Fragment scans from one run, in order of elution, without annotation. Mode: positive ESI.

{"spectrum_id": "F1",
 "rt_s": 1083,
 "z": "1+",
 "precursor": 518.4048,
 "mzs": [159.0121, 381.3450, 459.2621, 104.1200, 265.2380, 441.3351, 483.2701],
 "intensities": [100, 97, 20, 11, 8, 3, 3]}

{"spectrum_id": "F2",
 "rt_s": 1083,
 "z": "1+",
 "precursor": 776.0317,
 "mzs": [252.2661, 298.2531, 254.1741, 280.2840, 262.2180, 510.9271, 94.9860, 140.0470, 578.8760, 112.0430, 168.1541, 81.0100, 542.8651, 514.8281, 715.9930, 384.7591, 98.0920, 182.1470, 483.8740, 126.1000, 469.0270, 109.0270],
 "intensities": [100, 70, 36, 29, 24, 22, 16, 11, 10, 9, 9, 8, 8, 8, 8, 8, 8, 7, 7, 7, 7, 7]}

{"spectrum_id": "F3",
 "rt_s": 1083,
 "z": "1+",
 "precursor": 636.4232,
 "mzs": [183.9690, 495.5091, 618.3900, 352.1570, 155.1591, 250.0241, 173.0760],
 "intensities": [100, 93, 8, 6, 4, 3, 3]}

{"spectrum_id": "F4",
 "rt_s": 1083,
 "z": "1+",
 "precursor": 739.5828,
 "mzs": [639.5140, 283.2890, 119.0620, 356.3130, 184.0860, 456.3360, 202.1500, 438.3510, 170.1790, 599.4531, 133.0470, 395.2570, 302.1150, 640.1820, 138.0800, 415.2090, 721.4940, 287.1220, 156.0980, 102.1120],
 "intensities": [100, 47, 43, 42, 24, 14, 12, 7, 7, 6, 5, 5, 5, 5, 5, 4, 4, 3, 3, 3]}

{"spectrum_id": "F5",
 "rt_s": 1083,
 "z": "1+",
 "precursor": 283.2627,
 "mzs": [142.0251, 143.0271, 88.0791, 57.0120, 89.0860, 54.9570, 71.0650, 95.1001, 84.1120, 69.0410, 97.0780, 57.9510, 83.0400, 81.1070, 86.0790, 123.1401, 121.0970, 56.0051, 135.0430, 66.9260, 111.0970, 122.1010],
 "intensities": [100, 91, 51, 27, 22, 17, 16, 11, 11, 10, 9, 9, 8, 8, 7, 6, 6, 5, 5, 5, 5, 4]}

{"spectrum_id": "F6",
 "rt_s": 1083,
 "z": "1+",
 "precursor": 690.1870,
 "mzs": [184.1391, 95.1270, 212.1431, 194.2291, 80.9920, 168.1260, 151.0640, 230.0981, 66.9210, 186.1181, 509.2211, 592.5320, 573.4110, 98.0900, 177.1471, 551.1891, 520.9321, 618.0050, 412.9490, 530.3170, 621.0860, 548.9590],
 "intensities": [100, 75, 51, 48, 23, 12, 11, 10, 8, 7, 6, 6, 6, 6, 5, 5, 5, 5, 5, 5, 5, 4]}

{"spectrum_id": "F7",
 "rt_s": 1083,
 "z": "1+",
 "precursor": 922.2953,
 "mzs": [102.0570, 95.0590, 81.0430, 840.3041, 119.1331, 886.5281, 489.7760, 226.9881, 452.1930, 572.8090, 328.6550, 709.2550, 810.0960, 517.3320, 222.1791, 140.1481, 98.9731, 830.2991, 638.2540, 747.3820, 459.2540, 108.0551],
 "intensities": [100, 90, 55, 45, 39, 34, 33, 32, 32, 31, 30, 26, 26, 25, 24, 24, 24, 23, 22, 22, 21, 21]}

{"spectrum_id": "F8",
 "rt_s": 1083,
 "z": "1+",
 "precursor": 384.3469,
 "mzs": [117.0171, 356.7060, 338.3510, 56.9891, 58.9510, 102.0710, 97.1040, 68.9760, 202.1431, 123.1060, 111.0670, 70.9670, 366.3461, 128.0600, 109.0070, 84.9791, 99.0260, 161.0610, 286.2010, 324.3570, 133.0680, 247.1021],
 "intensities": [100, 71, 58, 52, 46, 42, 34, 34, 33, 33, 30, 26, 24, 22, 21, 19, 19, 17, 17, 16, 16, 15]}

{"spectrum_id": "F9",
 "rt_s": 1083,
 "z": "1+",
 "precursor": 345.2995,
 "mzs": [283.1771, 56.9871, 327.3451, 83.0350, 289.1250, 71.0580, 109.1311, 97.0731, 123.0570, 80.9871, 69.0000, 85.0120, 271.2910, 134.9880, 111.0790, 203.0460, 137.0710, 299.1710, 66.9080, 205.1020, 54.9931, 243.1810],
 "intensities": [100, 100, 66, 64, 63, 46, 44, 43, 43, 41, 31, 31, 26, 23, 20, 16, 14, 14, 13, 13, 12, 12]}

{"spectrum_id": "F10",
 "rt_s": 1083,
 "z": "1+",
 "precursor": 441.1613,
 "mzs": [181.0190, 199.1190, 385.2400, 153.0600, 99.0220, 135.0780, 159.0560, 381.2810, 352.1130, 341.3121, 265.2971, 139.0520, 57.0160, 109.1100, 95.1100, 71.0301, 163.0270, 119.0600],
 "intensities": [100, 28, 18, 16, 15, 12, 10, 7, 6, 5, 5, 5, 4, 4, 4, 4, 3, 3]}

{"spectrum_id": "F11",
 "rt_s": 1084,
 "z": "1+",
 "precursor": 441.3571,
 "mzs": [181.0200, 182.0450, 199.0181, 386.2390, 200.0600, 153.0630, 369.2390, 135.1190, 158.9830, 335.1750, 336.3430, 88.0770, 216.1010, 99.0270, 123.0840, 136.0621, 154.0510, 313.2550, 382.3850, 95.0280, 97.1130, 202.0951],
 "intensities": [100, 67, 35, 29, 21, 19, 19, 18, 17, 16, 16, 14, 13, 12, 12, 11, 11, 10, 9, 9, 9, 9]}

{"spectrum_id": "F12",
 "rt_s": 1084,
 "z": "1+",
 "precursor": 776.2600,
 "mzs": [252.2220, 298.2810, 254.2491, 262.2101, 280.2610, 140.1021, 154.1210, 168.0980, 182.1120, 112.0880, 126.0530, 98.0170, 109.1341, 81.0530, 196.1010, 236.2251, 97.0910, 121.0930, 219.2360, 123.0770, 83.0611, 180.0611],
 "intensities": [100, 61, 35, 21, 19, 11, 10, 9, 9, 8, 8, 8, 7, 7, 5, 4, 4, 4, 4, 3, 3, 3]}

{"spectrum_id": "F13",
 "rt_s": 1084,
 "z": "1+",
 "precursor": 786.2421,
 "mzs": [308.2650, 184.1470, 290.2710, 183.8010, 81.0390, 154.0661, 109.0130, 186.0130, 208.1100, 570.0220, 123.1620, 83.0530, 85.9490, 597.9660, 654.0400, 556.7310, 696.2610, 682.1340, 206.1001, 168.1200, 234.1771, 97.1010],
 "intensities": [100, 90, 26, 14, 10, 9, 9, 8, 7, 7, 7, 6, 6, 5, 5, 5, 5, 5, 4, 4, 4, 4]}

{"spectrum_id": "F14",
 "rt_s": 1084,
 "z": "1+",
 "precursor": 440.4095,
 "mzs": [340.3420, 300.2751, 85.0450, 380.4580, 202.1120, 422.4010, 67.0410, 95.0150, 62.0160, 102.1030, 109.0680, 405.2430, 56.9260, 123.1271, 404.2510, 71.0280, 184.0130, 151.0831, 366.3210, 81.0880, 384.3860, 86.0510],
 "intensities": [100, 12, 10, 10, 10, 8, 7, 7, 7, 5, 5, 5, 5, 5, 4, 4, 4, 4, 4, 4, 3, 3]}

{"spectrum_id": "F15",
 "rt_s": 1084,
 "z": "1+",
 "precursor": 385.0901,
 "mzs": [225.0630, 356.8100, 239.0320, 221.1300, 299.0430, 91.0200, 149.0021, 99.0571, 227.0100, 167.0640, 102.0620, 295.0601, 73.0270, 367.3090, 123.0500, 334.9810, 329.1940, 81.0500, 202.0260, 69.0020, 184.0880, 339.1470],
 "intensities": [100, 55, 49, 39, 23, 22, 22, 16, 16, 15, 13, 13, 8, 7, 6, 6, 6, 5, 5, 5, 5, 4]}

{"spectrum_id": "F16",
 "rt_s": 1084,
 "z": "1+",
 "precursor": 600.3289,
 "mzs": [316.3170, 315.3040, 102.1161, 314.1960, 455.3160, 439.3720, 87.9990, 94.9961, 313.2580, 425.4090, 185.0060, 85.0450, 584.4341, 411.3670, 227.2581, 97.1040, 101.0680, 567.4630, 200.9510, 344.3140, 73.9330, 339.1851],
 "intensities": [100, 88, 48, 44, 25, 25, 22, 12, 11, 9, 9, 9, 9, 8, 8, 8, 7, 6, 6, 6, 6, 6]}

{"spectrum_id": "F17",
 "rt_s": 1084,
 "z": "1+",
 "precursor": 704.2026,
 "mzs": [184.0051, 226.1911, 208.1381, 83.0890, 182.0881, 185.0570, 81.0370, 123.1090, 201.0391, 98.1330, 112.0890],
 "intensities": [100, 29, 18, 9, 8, 6, 5, 5, 4, 4, 3]}

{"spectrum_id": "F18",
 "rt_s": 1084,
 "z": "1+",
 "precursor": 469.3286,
 "mzs": [369.3321, 368.3410, 341.3251, 311.3550, 83.0871, 123.0940, 329.1480, 246.1250, 413.2350, 328.3620, 62.0650, 81.0850, 102.0391, 451.3981, 95.0850, 340.2791, 433.3290, 370.1320, 415.4781, 97.0870, 109.1211, 85.0021],
 "intensities": [100, 26, 15, 14, 11, 10, 10, 8, 8, 7, 7, 7, 6, 6, 5, 5, 5, 5, 5, 4, 4, 4]}

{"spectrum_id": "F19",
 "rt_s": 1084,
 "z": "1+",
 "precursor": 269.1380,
 "mzs": [57.0430, 71.0691, 98.9860, 100.0240, 54.9271, 85.0240, 158.1230, 88.0830, 81.0570, 42.9200, 199.9431, 68.9040, 252.1160, 253.0660, 228.0441, 82.9700, 101.9621, 123.0711, 111.0281, 168.1871, 124.0011, 109.9250],
 "intensities": [100, 60, 55, 43, 34, 27, 19, 12, 8, 7, 7, 7, 6, 6, 5, 5, 5, 5, 5, 4, 4, 4]}

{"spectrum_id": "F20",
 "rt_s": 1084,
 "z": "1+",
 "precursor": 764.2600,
 "mzs": [464.4250, 365.3220, 102.0830, 184.0560, 155.0870, 490.2330, 490.9140, 236.8990, 213.1390, 168.1530, 747.5250, 706.3561, 340.1400, 82.9350, 97.0690, 431.3310, 705.5460, 517.0570, 80.9600, 371.4380, 222.0680, 146.8110],
 "intensities": [100, 27, 23, 22, 13, 11, 11, 11, 10, 9, 9, 9, 8, 8, 8, 8, 7, 7, 7, 7, 6, 6]}

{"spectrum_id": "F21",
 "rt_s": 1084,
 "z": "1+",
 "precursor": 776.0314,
 "mzs": [253.2491, 254.2340, 299.1291, 252.1920, 300.1870, 255.2910, 512.9760, 142.1180, 354.9680, 263.2740, 298.1450, 581.1871, 470.7730, 545.1040, 264.2330, 95.1240, 281.2791, 607.9750, 516.7061, 98.0290, 84.0950, 580.8701],
 "intensities": [100, 68, 66, 52, 41, 34, 33, 26, 24, 24, 20, 18, 17, 17, 17, 16, 16, 16, 14, 14, 13, 13]}

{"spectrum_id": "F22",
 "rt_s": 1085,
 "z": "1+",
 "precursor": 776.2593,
 "mzs": [253.2290, 252.1910, 299.2451, 298.3470, 255.2731, 263.2180, 254.2220, 281.2241, 95.0900, 140.1241, 280.1980, 262.1820, 112.0841, 98.0940, 154.1131, 126.0841, 168.1540, 81.0571, 109.1260, 182.1811, 83.0280, 169.0961],
 "intensities": [100, 85, 79, 46, 41, 31, 28, 23, 18, 18, 16, 15, 14, 13, 13, 12, 11, 11, 11, 7, 7, 7]}

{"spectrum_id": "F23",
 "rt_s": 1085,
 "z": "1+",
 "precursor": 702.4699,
 "mzs": [184.0051, 185.0201, 86.0280],
 "intensities": [100, 16, 4]}

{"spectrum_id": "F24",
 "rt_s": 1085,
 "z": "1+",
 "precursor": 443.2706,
 "mzs": [387.2231, 239.0720, 331.2220, 221.0641, 195.1110, 166.9711, 149.0670, 211.0910, 69.0050, 203.0551, 299.1170, 355.0440, 181.0111, 284.9850, 138.9700, 137.1650, 90.9790, 200.9570, 56.9940, 183.0450, 192.9580, 237.2430],
 "intensities": [100, 37, 35, 26, 15, 14, 12, 11, 8, 8, 7, 6, 5, 4, 4, 4, 4, 4, 4, 3, 3, 3]}

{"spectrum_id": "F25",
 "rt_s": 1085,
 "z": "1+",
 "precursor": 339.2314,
 "mzs": [283.1901, 133.0670, 56.9901, 83.0950, 68.9721, 97.0900, 95.0281, 81.0400, 71.0630, 121.0540, 227.0990, 109.1430, 54.9670, 321.1731, 111.0701, 85.1131, 67.0060, 135.0601, 175.2100, 123.1560, 282.8181, 107.0840],
 "intensities": [100, 59, 24, 23, 23, 22, 19, 15, 13, 13, 12, 12, 12, 11, 11, 10, 9, 8, 7, 6, 6, 5]}

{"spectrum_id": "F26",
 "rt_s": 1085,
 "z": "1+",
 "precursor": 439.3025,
 "mzs": [379.2810, 95.1291, 403.3500, 66.9110, 85.0540, 109.0881, 383.1581, 56.9220, 112.9810, 123.0350, 69.0351, 83.0171, 327.2761, 421.2001, 121.0230, 127.0580, 326.9350, 111.0390, 365.3160, 98.9960, 125.1380, 151.0931],
 "intensities": [100, 77, 72, 68, 43, 35, 33, 32, 29, 28, 23, 21, 17, 16, 16, 13, 13, 12, 12, 11, 10, 10]}

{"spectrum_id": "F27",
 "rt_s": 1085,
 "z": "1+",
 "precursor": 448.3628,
 "mzs": [199.2560, 171.1521, 348.3491, 148.9430, 368.2480, 123.0810, 246.1340, 362.1170, 85.0741, 56.9961, 359.9641, 430.4290, 149.9930, 119.1201, 311.3630, 72.9250, 210.0831, 413.2350, 70.9801, 198.9110, 121.0601, 136.9920],
 "intensities": [100, 79, 19, 16, 15, 11, 11, 10, 8, 7, 7, 7, 6, 6, 5, 5, 4, 4, 4, 4, 3, 3]}

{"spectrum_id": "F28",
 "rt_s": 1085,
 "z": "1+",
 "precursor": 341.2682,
 "mzs": [284.3040, 102.0981, 99.0001, 283.2860, 103.0411, 117.0431, 73.0431, 84.0720, 91.0431, 56.9880, 71.0481, 85.0670, 324.9481],
 "intensities": [100, 46, 32, 17, 15, 11, 10, 10, 9, 8, 6, 6, 5]}

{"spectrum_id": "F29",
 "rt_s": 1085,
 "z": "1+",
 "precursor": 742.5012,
 "mzs": [184.0231, 282.0560, 239.0670],
 "intensities": [100, 6, 4]}

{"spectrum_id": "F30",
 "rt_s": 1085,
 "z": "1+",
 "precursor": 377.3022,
 "mzs": [317.3280, 335.1670, 71.0911, 149.0690, 56.9131, 359.3070, 83.1010, 242.1530, 81.0201, 123.0780, 109.1290, 135.0881, 137.1211, 121.1271, 275.0511, 96.9501, 85.0780, 331.3420, 191.1770, 133.1620, 68.9721, 163.0841],
 "intensities": [100, 93, 23, 22, 18, 15, 15, 13, 12, 12, 12, 10, 10, 10, 10, 9, 9, 8, 8, 7, 7, 7]}

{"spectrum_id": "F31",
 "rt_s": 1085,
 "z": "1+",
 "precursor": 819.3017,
 "mzs": [280.2680, 324.2840, 306.2700, 281.2731, 263.3011, 784.2570, 95.0910, 245.1410, 123.0730, 288.0960, 184.0750, 135.0160, 84.9850, 164.9811, 113.9200, 262.1551, 70.9970, 186.0000, 107.0611],
 "intensities": [100, 61, 52, 33, 11, 9, 9, 8, 7, 6, 6, 5, 5, 4, 3, 3, 3, 3, 3]}

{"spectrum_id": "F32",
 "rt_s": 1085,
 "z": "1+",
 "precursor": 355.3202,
 "mzs": [56.9901, 95.0551, 109.1411, 71.0820, 97.1171, 85.1050, 81.0431, 284.9810, 83.0810, 69.0500, 73.0530, 277.2151, 91.0811, 239.2520, 67.0200, 295.3151, 111.0820, 299.1870, 137.0771, 55.0140, 268.8961, 151.1181],
 "intensities": [100, 74, 59, 51, 46, 40, 40, 37, 36, 26, 22, 22, 21, 19, 18, 17, 17, 15, 15, 9, 7, 7]}

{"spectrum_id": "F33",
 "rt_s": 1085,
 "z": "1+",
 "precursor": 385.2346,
 "mzs": [225.0220, 238.9830, 221.0621, 299.0410, 148.9861, 227.0251, 91.0711, 167.0050, 72.9980, 295.1430, 99.0271, 367.1541, 329.1591, 57.0660, 68.9940, 161.0750, 123.0830, 102.1011, 285.1580, 281.0960, 313.2540, 129.0281],
 "intensities": [100, 46, 35, 27, 19, 17, 17, 16, 16, 16, 11, 8, 7, 7, 7, 7, 6, 6, 5, 5, 5, 4]}

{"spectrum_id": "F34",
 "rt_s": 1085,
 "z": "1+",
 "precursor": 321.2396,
 "mzs": [99.0260, 57.0130, 303.1840, 68.9840, 123.1420, 109.0431, 161.0890, 83.0800, 81.1140, 121.0471, 71.0531, 149.0060, 137.1040, 135.1710, 97.0220, 111.0560, 162.9330, 265.1451, 233.1470, 279.1260, 261.1930, 247.2510],
 "intensities": [100, 82, 70, 58, 46, 46, 44, 42, 38, 38, 34, 33, 31, 29, 29, 25, 25, 24, 22, 22, 21, 20]}

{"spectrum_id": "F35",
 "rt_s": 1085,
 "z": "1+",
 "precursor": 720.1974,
 "mzs": [184.0730, 181.1641, 224.0921, 162.9520, 702.0430, 83.0200, 109.0600, 97.0860, 242.0740, 95.0240, 608.0050, 202.1480, 659.8630, 123.1470, 546.1011, 357.0000, 470.7010, 689.4951, 104.0640, 194.8260, 87.9100, 83.9170],
 "intensities": [100, 32, 22, 19, 17, 16, 14, 14, 13, 12, 12, 11, 11, 10, 10, 9, 9, 8, 7, 7, 7, 7]}

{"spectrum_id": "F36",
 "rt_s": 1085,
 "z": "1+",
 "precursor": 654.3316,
 "mzs": [581.2540, 637.3010, 525.2570, 553.9520, 315.1421, 583.4420, 636.3890, 637.7010, 393.1260, 202.1011, 609.3311, 486.1990],
 "intensities": [100, 73, 22, 6, 6, 5, 5, 4, 4, 3, 3, 3]}

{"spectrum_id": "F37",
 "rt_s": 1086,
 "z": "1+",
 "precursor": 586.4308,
 "mzs": [439.4120, 586.4370, 313.2610, 453.4300, 425.3940, 411.3971, 299.1680, 66.9670, 80.9940, 342.2360, 327.3091, 551.6020, 341.3320, 133.0830, 71.0190, 359.3150, 123.1180, 96.9890, 109.0130, 239.0321, 101.0080, 569.5731],
 "intensities": [100, 69, 51, 27, 20, 17, 12, 9, 9, 8, 7, 5, 5, 5, 5, 5, 5, 4, 4, 4, 4, 4]}

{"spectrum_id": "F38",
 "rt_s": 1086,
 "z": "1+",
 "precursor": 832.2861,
 "mzs": [355.0580, 292.2470, 299.0660, 184.0611, 72.9681, 359.0900, 285.0871, 239.1511, 221.0220, 224.9690, 414.9480, 149.0461, 167.1220, 429.2201, 280.8660, 90.9991, 97.1171, 489.1730, 112.0960, 80.9960, 651.7791, 250.1741],
 "intensities": [100, 39, 35, 20, 17, 17, 16, 16, 15, 14, 12, 12, 11, 7, 7, 7, 6, 6, 6, 6, 5, 5]}

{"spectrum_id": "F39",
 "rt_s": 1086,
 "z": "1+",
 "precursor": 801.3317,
 "mzs": [267.2720, 340.2650, 310.2260, 184.1741, 266.8940, 783.1400, 266.2230, 401.1470, 279.2270],
 "intensities": [100, 17, 16, 5, 4, 4, 4, 4, 3]}

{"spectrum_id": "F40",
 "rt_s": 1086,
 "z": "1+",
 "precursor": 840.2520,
 "mzs": [263.1890, 184.1130, 319.0930, 822.4380, 124.0090, 359.1691, 109.1150, 572.1980, 291.1280, 95.1130, 110.9790, 430.0620, 525.9350, 768.3460, 782.4460, 293.1230, 411.1551, 277.3470, 112.9720, 760.4380, 108.0400, 225.9260],
 "intensities": [100, 77, 64, 28, 17, 16, 15, 15, 15, 13, 12, 11, 10, 10, 10, 10, 10, 9, 9, 9, 8, 8]}

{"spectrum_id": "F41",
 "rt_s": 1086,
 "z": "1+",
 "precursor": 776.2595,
 "mzs": [253.3040, 254.1371, 184.0251, 299.2271, 300.2670, 252.1640, 255.2360, 141.9990, 264.1820, 298.3030, 263.1030, 256.0781, 98.1331, 95.0580, 281.2060, 282.1490, 512.9371, 155.1300, 154.0800, 183.0291, 386.7020, 280.2131],
 "intensities": [100, 64, 53, 53, 46, 44, 43, 34, 28, 28, 26, 25, 23, 22, 20, 20, 20, 16, 13, 12, 11, 10]}

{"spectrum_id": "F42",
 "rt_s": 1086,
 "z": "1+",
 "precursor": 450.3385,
 "mzs": [315.3411, 314.2600, 137.0140, 138.0600, 116.9630, 314.8340, 395.1750, 70.9921],
 "intensities": [100, 26, 20, 4, 4, 4, 3, 3]}

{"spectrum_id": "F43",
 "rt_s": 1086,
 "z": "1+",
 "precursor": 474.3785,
 "mzs": [439.3590, 327.3410, 187.0390, 401.2080, 325.3481, 418.2751, 362.1900, 119.0270, 67.0201, 457.2110, 85.1000, 60.0201, 113.0790, 95.0880, 81.0610, 159.0910, 313.2690, 299.2020, 56.9750, 123.0950, 102.0320, 245.0861],
 "intensities": [100, 98, 36, 31, 30, 27, 20, 14, 13, 13, 10, 9, 9, 9, 8, 8, 8, 7, 7, 7, 7, 6]}

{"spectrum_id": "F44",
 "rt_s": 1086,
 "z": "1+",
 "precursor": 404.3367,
 "mzs": [171.1111, 199.1380, 227.0400, 297.0270, 223.0540, 239.1890, 240.9910, 225.0620, 299.0680, 221.0800, 300.9380, 99.0470, 165.9361, 120.0080, 149.0020, 95.0660, 295.0770, 222.0401, 81.0190, 166.9860, 369.2420, 228.8960],
 "intensities": [100, 98, 37, 28, 22, 20, 20, 17, 16, 11, 11, 11, 10, 10, 10, 8, 8, 8, 7, 6, 6, 6]}

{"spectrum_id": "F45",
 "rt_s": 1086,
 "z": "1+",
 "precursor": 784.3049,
 "mzs": [267.2891, 184.0401, 310.3070, 306.2910, 95.0820, 109.0501],
 "intensities": [100, 39, 21, 19, 5, 4]}

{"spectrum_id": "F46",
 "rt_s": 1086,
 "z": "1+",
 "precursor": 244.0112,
 "mzs": [83.0701, 55.0101, 159.9190, 72.9931, 69.0690, 216.0341, 57.0150, 95.1021, 157.9130, 97.0240, 144.1430, 180.2310, 163.1720, 81.0141, 131.9900, 112.0920, 226.1750, 84.9211, 121.0120, 123.1420, 227.0780, 188.0960],
 "intensities": [100, 80, 30, 24, 18, 15, 13, 10, 8, 8, 8, 8, 7, 7, 7, 7, 7, 6, 6, 5, 5, 5]}

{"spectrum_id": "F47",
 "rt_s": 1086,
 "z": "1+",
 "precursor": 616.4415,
 "mzs": [616.4380, 453.4330, 216.1110, 343.1910, 441.3640, 141.9771, 285.2370, 185.1680, 123.0820, 202.0700, 485.3820, 581.4820, 469.5590, 215.1950, 426.3030, 88.9911, 119.0160, 124.0590, 392.2730, 132.9600, 183.9471, 120.0380],
 "intensities": [100, 50, 28, 23, 19, 18, 17, 15, 14, 14, 12, 12, 11, 10, 10, 10, 9, 9, 8, 7, 7, 7]}

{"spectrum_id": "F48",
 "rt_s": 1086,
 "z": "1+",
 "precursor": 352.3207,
 "mzs": [99.0580, 337.2141, 54.9090, 81.0980, 95.0201, 96.9940, 109.0311, 85.0920, 56.9980, 101.0090, 83.1030, 71.0321, 121.0601, 114.0021, 123.0110, 69.0930, 135.1080, 66.9330, 132.9980, 142.1710, 316.2890, 170.9930],
 "intensities": [100, 37, 12, 9, 9, 9, 8, 7, 7, 7, 7, 6, 6, 6, 5, 5, 4, 4, 4, 3, 3, 3]}

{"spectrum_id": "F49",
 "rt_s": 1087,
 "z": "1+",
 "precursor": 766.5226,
 "mzs": [184.0950, 185.0520, 718.4590, 749.6470, 340.2770, 291.1060, 733.6230, 268.1880, 463.3140, 395.4311, 87.0700, 80.9980, 411.2370, 721.0280, 325.2800, 183.7790, 707.2391, 494.6750, 665.8411, 311.3620],
 "intensities": [100, 29, 9, 7, 7, 7, 6, 6, 6, 5, 4, 4, 4, 4, 4, 3, 3, 3, 3, 3]}

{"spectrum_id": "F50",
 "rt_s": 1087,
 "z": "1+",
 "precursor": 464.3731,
 "mzs": [361.0161, 431.0770, 342.9940, 358.9010, 359.3040, 223.0350, 149.0300, 72.9880, 429.0920, 359.8990, 171.0990, 202.1270, 408.3340, 163.0930, 379.3590, 166.9750, 285.2271, 109.1310, 74.0341, 123.0490, 297.3090, 446.0740],
 "intensities": [100, 35, 24, 21, 19, 18, 16, 15, 14, 13, 12, 10, 9, 8, 8, 8, 7, 7, 6, 6, 6, 6]}

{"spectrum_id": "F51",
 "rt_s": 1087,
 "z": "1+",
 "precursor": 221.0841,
 "mzs": [149.0390, 73.0410, 91.0440, 177.0180, 69.0360, 93.0210, 56.9860, 209.0770, 121.0640, 54.9591, 97.0581, 75.0260, 83.0640, 135.1110, 107.0011, 95.0800, 180.9420, 44.9200, 123.0741, 80.9980],
 "intensities": [100, 14, 14, 9, 8, 7, 7, 6, 6, 6, 5, 5, 4, 4, 4, 4, 3, 3, 3, 3]}

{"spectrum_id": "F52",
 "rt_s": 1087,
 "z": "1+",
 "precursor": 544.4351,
 "mzs": [184.0681, 342.3321, 485.1981, 341.3710, 343.3130, 526.3850, 344.3841, 432.1381, 369.2820, 509.3330, 123.0410, 227.0260, 88.1250, 141.0630, 124.0800, 113.0920, 86.1090, 488.1651, 431.1780, 340.2770, 124.9531, 81.0740],
 "intensities": [100, 27, 24, 19, 19, 13, 13, 12, 11, 10, 7, 7, 7, 6, 6, 6, 6, 6, 5, 4, 4, 4]}

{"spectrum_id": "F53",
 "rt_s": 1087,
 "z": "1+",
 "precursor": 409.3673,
 "mzs": [353.2600, 391.3700, 165.0580, 95.1120, 57.0060, 109.0820, 81.0731, 135.1200, 97.0561, 123.1451, 297.1530, 68.9801, 228.9680, 143.0090, 111.0871, 270.9711, 85.0601, 71.0351, 373.4181, 151.0640, 137.1040, 107.1300],
 "intensities": [100, 35, 27, 25, 23, 22, 22, 21, 20, 20, 19, 16, 13, 13, 11, 11, 10, 9, 9, 8, 8, 8]}

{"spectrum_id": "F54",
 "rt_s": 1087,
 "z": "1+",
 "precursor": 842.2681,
 "mzs": [726.2761, 740.2910, 768.2360, 754.2471, 824.2770, 712.2200, 291.2271, 698.2360, 125.0260, 782.2210, 728.2760, 626.0410, 570.0640, 684.0081, 612.0670, 613.1350, 235.0890, 598.1021, 640.0270, 742.2250, 557.0810, 697.1620],
 "intensities": [100, 49, 43, 40, 32, 24, 15, 11, 11, 10, 9, 9, 9, 8, 7, 7, 7, 6, 6, 6, 5, 5]}

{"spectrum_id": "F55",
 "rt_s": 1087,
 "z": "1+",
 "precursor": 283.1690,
 "mzs": [142.0891, 133.0580, 88.0971, 55.0210, 56.9400, 71.0551, 69.0240],
 "intensities": [100, 69, 35, 11, 7, 4, 4]}

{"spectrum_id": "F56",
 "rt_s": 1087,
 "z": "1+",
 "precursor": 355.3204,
 "mzs": [133.0341, 283.1750, 227.0560, 57.0090, 100.1040, 109.0971, 95.0910, 97.1360, 285.9991, 71.0410, 73.0470, 81.0281, 83.0910, 91.0101, 123.0790, 111.1271, 85.0510, 68.9680, 118.0780, 57.9560, 296.2800, 124.1470],
 "intensities": [100, 69, 56, 42, 41, 25, 24, 20, 20, 16, 16, 16, 15, 15, 13, 12, 12, 11, 11, 9, 9, 9]}

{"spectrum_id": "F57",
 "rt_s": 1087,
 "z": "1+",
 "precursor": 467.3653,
 "mzs": [314.3560, 136.9391, 295.3280, 449.3800, 365.2650, 155.0280, 95.0310, 109.0841, 407.2460, 70.9901, 450.3340, 56.9880, 201.1360],
 "intensities": [100, 20, 13, 9, 8, 7, 5, 5, 5, 4, 4, 3, 3]}

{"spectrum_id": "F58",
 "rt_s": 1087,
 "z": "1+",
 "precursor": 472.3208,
 "mzs": [416.2101, 360.1170, 415.2810, 127.0431, 102.1240, 116.0510, 81.0960, 110.9890, 153.0641, 74.0320, 215.9360, 57.0350, 95.0131, 71.0790, 230.9800, 359.2490, 143.0921, 123.0360, 358.9340, 177.1211, 108.9920, 97.0841],
 "intensities": [100, 15, 12, 10, 9, 8, 6, 5, 5, 5, 5, 5, 5, 5, 4, 4, 4, 4, 4, 4, 3, 3]}

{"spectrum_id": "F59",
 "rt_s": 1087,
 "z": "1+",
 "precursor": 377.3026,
 "mzs": [105.0070, 336.2220, 56.9631, 274.1240, 71.0060, 318.2420, 343.2111, 149.0110, 94.9820, 123.0270, 151.1231, 300.2120, 202.1691, 196.1160, 84.9261, 149.9041, 185.0861, 100.0290, 332.2300, 81.1050, 88.9560, 140.0440],
 "intensities": [100, 34, 28, 28, 23, 21, 17, 15, 14, 13, 13, 12, 12, 11, 10, 10, 9, 8, 8, 8, 8, 8]}

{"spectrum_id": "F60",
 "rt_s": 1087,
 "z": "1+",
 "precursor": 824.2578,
 "mzs": [341.3160, 340.3401, 183.9390, 624.5900, 376.0380, 284.1800, 95.0510, 130.1561, 467.8630, 120.9230, 183.0780, 402.2971, 202.0450, 210.2181, 366.7410, 680.0440, 610.3280, 648.2811, 468.5640, 494.0171, 327.0820, 356.8640],
 "intensities": [100, 72, 65, 41, 33, 21, 16, 15, 14, 13, 13, 12, 12, 12, 12, 11, 11, 10, 10, 10, 10, 9]}

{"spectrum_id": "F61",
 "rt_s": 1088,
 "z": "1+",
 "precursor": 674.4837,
 "mzs": [639.5031, 383.1090, 401.2280, 184.0930, 227.1350, 483.3650, 213.1281, 189.1200, 469.2900, 175.0571, 97.0221, 171.0721, 111.1391, 277.1620, 125.0660, 123.0981, 341.1840, 323.3040, 107.1250, 285.1461, 92.9781, 202.0980],
 "intensities": [100, 86, 80, 74, 69, 67, 58, 31, 29, 27, 14, 12, 12, 9, 9, 8, 8, 8, 7, 6, 6, 6]}

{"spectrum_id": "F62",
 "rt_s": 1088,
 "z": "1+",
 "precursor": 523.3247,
 "mzs": [184.0560, 184.9651, 463.3510, 505.4211, 365.1940, 117.0800, 403.2440, 86.0801, 487.3450, 381.2050, 469.2961, 340.1840],
 "intensities": [100, 27, 27, 24, 5, 5, 5, 4, 4, 4, 3, 3]}

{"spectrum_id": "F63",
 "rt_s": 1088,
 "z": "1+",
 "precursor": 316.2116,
 "mzs": [216.1530, 102.0970, 56.9250, 176.0660, 123.1050, 140.1460, 159.0901, 204.1370, 84.9860, 122.1500, 69.0090, 203.1561, 80.9640, 260.2361, 256.2101, 121.1070, 92.9760, 281.1860, 57.9900, 149.9270, 54.9830, 263.3110],
 "intensities": [100, 47, 33, 28, 22, 22, 20, 20, 18, 16, 15, 14, 13, 9, 9, 9, 9, 8, 8, 8, 8, 7]}

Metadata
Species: Homo sapiens
Acquired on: Orbitrap Eclipse
Study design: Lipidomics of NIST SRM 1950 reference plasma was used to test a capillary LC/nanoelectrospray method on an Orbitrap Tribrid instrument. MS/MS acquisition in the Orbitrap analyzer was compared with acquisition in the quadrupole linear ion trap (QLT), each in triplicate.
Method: MS/MS in quadrupole linear ion trap
Material: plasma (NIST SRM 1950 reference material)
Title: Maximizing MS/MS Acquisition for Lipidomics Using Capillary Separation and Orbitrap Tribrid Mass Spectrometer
